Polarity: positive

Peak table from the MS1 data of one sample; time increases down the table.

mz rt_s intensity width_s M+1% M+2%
606.547 889 2.3e1 12 - -
504.428 889 8.1e0 5 - -
103.961 889 6.6e0 5 - -
182.961 889 3.4e1 4 - -
927.167 889 1.6e1 9 38 -
468.426 889 1.5e1 7 - -
110.025 889 1.5e1 9 - -
560.473 889 1.5e1 2 - -
532.454 889 1.5e1 4 - -
114.019 889 1.5e1 8 - -
687.072 889 1.3e1 8 - -
652.612 889 1.0e1 5 - -
617.547 889 9.1e0 4 - -
522.467 890 2.8e1 7 - -
632.578 890 2.1e1 5 - -
546.448 890 1.4e1 7 - -
156.995 890 1.1e1 5 - -
558.458 890 8.7e0 5 - -
113.519 890 6.8e0 4 - -
142.995 890 2.4e1 6 - -
600.509 890 9.4e0 8 - -
311.246 891 3.6e1 4 - -
508.461 891 2.5e1 9 - -
616.538 891 2.4e1 4 - -
271.088 891 1.5e1 4 - -
603.525 891 9.1e0 7 - -
580.161 891 6.5e0 4 - -
506.212 891 2.3e1 5 - -
534.470 891 2.1e1 4 - -
604.530 891 1.8e1 5 - -
638.612 891 1.3e1 4 - -
215.885 891 7.2e0 5 - -
620.569 892 2.0e1 8 - -
590.513 892 1.9e1 9 - -
624.594 892 1.7e1 6 - -
640.577 892 1.3e1 4 - -
642.561 892 1.0e1 8 - -
574.497 892 2.1e1 7 - -
602.521 892 1.2e1 12 - -
313.896 892 1.1e1 4 - -
686.074 892 5.1e0 4 - -
494.452 893 2.1e1 8 - -
470.440 893 1.0e1 4 - -
539.149 893 4.4e1 4 - -
484.446 893 1.1e1 8 - -
541.164 894 3.3e1 3 - -
270.090 894 3.1e1 7 - -
540.503 894 2.3e1 5 - -
603.513 894 1.2e1 5 - -
651.621 894 1.1e1 4 - -
730.513 894 1.1e1 5 - -
137.967 894 1.0e1 6 - -
467.401 894 7.1e0 4 - -
618.556 895 1.9e1 4 - -
504.428 895 1.2e1 3 - -
223.986 895 2.6e1 6 - -
609.567 895 1.5e1 3 - -
273.157 895 1.2e1 9 - -
508.446 896 2.7e1 4 - -
562.487 896 2.3e1 9 - -
634.582 896 2.3e1 4 - -
498.465 896 1.9e1 5 - -
605.521 896 1.4e1 2 - -
642.409 896 1.2e1 3 - -
539.157 896 4.3e1 4 - -
594.545 896 2.7e1 5 - -
526.497 896 1.8e1 6 - -
662.595 896 1.5e1 9 - -
530.440 896 1.4e1 9 - -
621.569 896 1.2e1 9 - -
124.965 896 1.1e1 3 - -
301.127 896 9.1e0 5 - -
620.554 897 2.7e1 5 - -
606.547 897 2.5e1 3 - -
576.506 897 2.5e1 6 - -
636.596 897 1.6e1 5 - -
494.776 897 1.5e1 6 - -
100.965 897 1.4e1 3 - -
608.570 897 2.2e1 6 - -
690.635 897 1.4e1 3 - -
101.972 897 1.2e1 4 - -
156.998 897 1.0e1 5 - -
510.468 898 2.5e1 5 - -
508.243 898 1.5e1 6 - -
534.461 898 2.9e1 7 - -
496.457 898 2.0e1 4 - -
497.449 898 1.7e1 5 - -
563.495 898 1.3e1 8 - -
182.193 898 1.0e1 4 - -
631.549 898 9.1e0 5 - -
512.488 899 2.1e1 5 - -
518.447 899 1.9e1 6 - -
658.573 899 1.6e1 3 - -
185.987 899 1.1e1 4 - -
506.444 899 2.6e1 4 - -
270.086 899 2.3e1 7 - -
302.964 899 1.9e1 8 - -
674.605 899 1.8e1 5 - -
698.593 899 7.1e0 5 - -
524.482 900 2.9e1 12 - -
